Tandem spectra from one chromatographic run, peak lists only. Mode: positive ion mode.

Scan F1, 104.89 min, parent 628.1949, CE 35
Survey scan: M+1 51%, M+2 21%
611.033 ... 1.000; 370.957 ... 0.823; 609.465 ... 0.685; 561.254 ... 0.339; 578.307 ... 0.266; 355.073 ... 0.231; 445.142 ... 0.200; 596.558 ... 0.157; 560.253 ... 0.157; 267.049 ... 0.150; 476.999 ... 0.144; 374.366 ... 0.137; 463.650 ... 0.136; 592.278 ... 0.120; 543.399 ... 0.115; 579.110 ... 0.107; 507.309 ... 0.097; 593.255 ... 0.094

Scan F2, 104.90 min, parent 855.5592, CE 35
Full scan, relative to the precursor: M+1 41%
683.443 ... 1.000; 545.498 ... 0.773; 543.400 ... 0.706; 837.612 ... 0.137; 667.492 ... 0.125; 755.557 ... 0.117; 561.513 ... 0.104; 544.418 ... 0.081; 317.350 ... 0.046; 335.324 ... 0.041; 741.714 ... 0.039; 684.557 ... 0.035; 725.716 ... 0.032; 527.487 ... 0.031; 445.339 ... 0.030; 528.536 ... 0.027; 729.672 ... 0.025; 687.480 ... 0.020

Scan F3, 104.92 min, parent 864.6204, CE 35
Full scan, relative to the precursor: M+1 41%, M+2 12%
521.454 ... 1.000; 797.833 ... 0.494; 715.645 ... 0.417; 643.566 ... 0.336; 505.468 ... 0.316; 293.350 ... 0.272; 561.548 ... 0.245; 815.730 ... 0.193; 697.487 ... 0.187; 847.336 ... 0.151; 797.214 ... 0.128; 423.398 ... 0.120; 779.503 ... 0.117; 743.365 ... 0.107; 615.506 ... 0.087; 543.511 ... 0.079; 815.080 ... 0.078; 846.535 ... 0.072

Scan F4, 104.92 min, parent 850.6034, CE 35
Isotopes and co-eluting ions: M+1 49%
801.461 ... 1.000; 715.658 ... 0.808; 797.609 ... 0.735; 521.529 ... 0.609; 815.324 ... 0.565; 643.505 ... 0.460; 679.748 ... 0.433; 697.454 ... 0.349; 561.376 ... 0.331; 783.615 ... 0.302; 293.250 ... 0.230; 661.601 ... 0.222; 765.781 ... 0.218; 615.546 ... 0.217; 669.632 ... 0.216; 505.367 ... 0.214; 833.024 ... 0.200; 543.538 ... 0.193

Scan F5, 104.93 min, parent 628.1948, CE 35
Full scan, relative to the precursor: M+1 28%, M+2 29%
355.046 ... 1.000; 592.814 ... 0.924; 371.070 ... 0.728; 191.192 ... 0.518; 223.096 ... 0.516; 535.356 ... 0.471; 520.227 ... 0.455; 609.823 ... 0.365; 610.820 ... 0.334; 445.112 ... 0.283; 611.437 ... 0.245; 441.136 ... 0.157; 313.232 ... 0.147; 507.437 ... 0.142; 267.014 ... 0.107; 365.216 ... 0.105; 564.177 ... 0.105; 437.661 ... 0.079

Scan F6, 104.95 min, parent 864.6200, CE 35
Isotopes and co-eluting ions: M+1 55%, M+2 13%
521.312 ... 1.000; 797.651 ... 0.902; 715.669 ... 0.674; 643.591 ... 0.672; 815.466 ... 0.589; 561.550 ... 0.502; 293.283 ... 0.390; 697.407 ... 0.264; 505.358 ... 0.244; 846.925 ... 0.231; 733.492 ... 0.165; 625.344 ... 0.163; 779.503 ... 0.146; 423.287 ... 0.146; 525.526 ... 0.139; 545.509 ... 0.102; 381.371 ... 0.099; 699.580 ... 0.098

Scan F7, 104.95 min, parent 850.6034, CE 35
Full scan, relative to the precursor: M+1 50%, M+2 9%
715.549 ... 1.000; 521.409 ... 0.673; 797.541 ... 0.539; 643.479 ... 0.441; 783.525 ... 0.401; 505.312 ... 0.254; 801.386 ... 0.204; 815.538 ... 0.180; 814.903 ... 0.159; 697.571 ... 0.144; 659.343 ... 0.143; 601.446 ... 0.142; 733.412 ... 0.118; 779.617 ... 0.118; 563.601 ... 0.109; 561.627 ... 0.105; 525.320 ... 0.098; 423.403 ... 0.090

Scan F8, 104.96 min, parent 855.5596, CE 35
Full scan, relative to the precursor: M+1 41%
545.335 ... 1.000; 543.502 ... 0.646; 683.718 ... 0.613; 561.580 ... 0.172; 667.530 ... 0.170; 527.542 ... 0.076; 546.242 ... 0.062; 837.530 ... 0.060; 519.342 ... 0.058; 731.732 ... 0.049; 533.285 ... 0.048; 583.636 ... 0.043; 542.245 ... 0.040; 768.431 ... 0.035; 559.285 ... 0.034; 682.093 ... 0.034; 431.057 ... 0.034; 757.882 ... 0.030

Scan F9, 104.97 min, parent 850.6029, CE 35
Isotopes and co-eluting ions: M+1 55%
715.506 ... 1.000; 797.713 ... 0.859; 521.311 ... 0.787; 561.450 ... 0.674; 815.472 ... 0.655; 643.458 ... 0.556; 801.623 ... 0.500; 543.550 ... 0.451; 697.601 ... 0.343; 832.480 ... 0.330; 505.315 ... 0.305; 733.604 ... 0.269; 833.423 ... 0.248; 783.730 ... 0.232; 831.813 ... 0.210; 677.638 ... 0.194; 800.533 ... 0.187; 717.453 ... 0.175

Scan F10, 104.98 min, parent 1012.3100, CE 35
699.082 ... 1.000; 717.470 ... 0.925; 684.683 ... 0.877; 683.776 ... 0.669; 701.533 ... 0.612; 911.488 ... 0.591; 543.606 ... 0.444; 962.545 ... 0.391; 354.971 ... 0.381; 702.584 ... 0.360; 718.601 ... 0.311; 423.283 ... 0.296; 700.890 ... 0.294; 429.076 ... 0.291; 699.887 ... 0.288; 917.887 ... 0.254; 681.426 ... 0.248; 600.356 ... 0.221

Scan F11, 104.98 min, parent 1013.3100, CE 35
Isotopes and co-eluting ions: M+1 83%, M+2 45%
701.491 ... 1.000; 703.619 ... 0.649; 683.541 ... 0.579; 700.498 ... 0.480; 719.626 ... 0.412; 429.195 ... 0.273; 702.549 ... 0.238; 859.906 ... 0.217; 681.596 ... 0.215; 587.266 ... 0.200; 699.566 ... 0.182; 913.690 ... 0.175; 355.769 ... 0.174; 684.549 ... 0.173; 887.640 ... 0.142; 885.826 ... 0.139; 504.135 ... 0.139; 873.685 ... 0.132

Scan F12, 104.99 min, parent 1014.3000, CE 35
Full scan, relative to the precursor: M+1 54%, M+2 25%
502.996 ... 1.000; 701.607 ... 0.943; 703.602 ... 0.875; 683.508 ... 0.589; 702.628 ... 0.441; 668.860 ... 0.379; 913.934 ... 0.302; 545.412 ... 0.260; 927.899 ... 0.253; 372.415 ... 0.250; 686.687 ... 0.244; 964.018 ... 0.224; 429.278 ... 0.216; 852.734 ... 0.205; 854.104 ... 0.171; 883.853 ... 0.155; 915.440 ... 0.155; 586.206 ... 0.154

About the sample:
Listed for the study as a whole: food metagenome, blank sample
Mass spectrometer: LTQ-FT (Thermo Fisher Scientific)
Sample: organism: food metagenome; food: Tofu
Dataset: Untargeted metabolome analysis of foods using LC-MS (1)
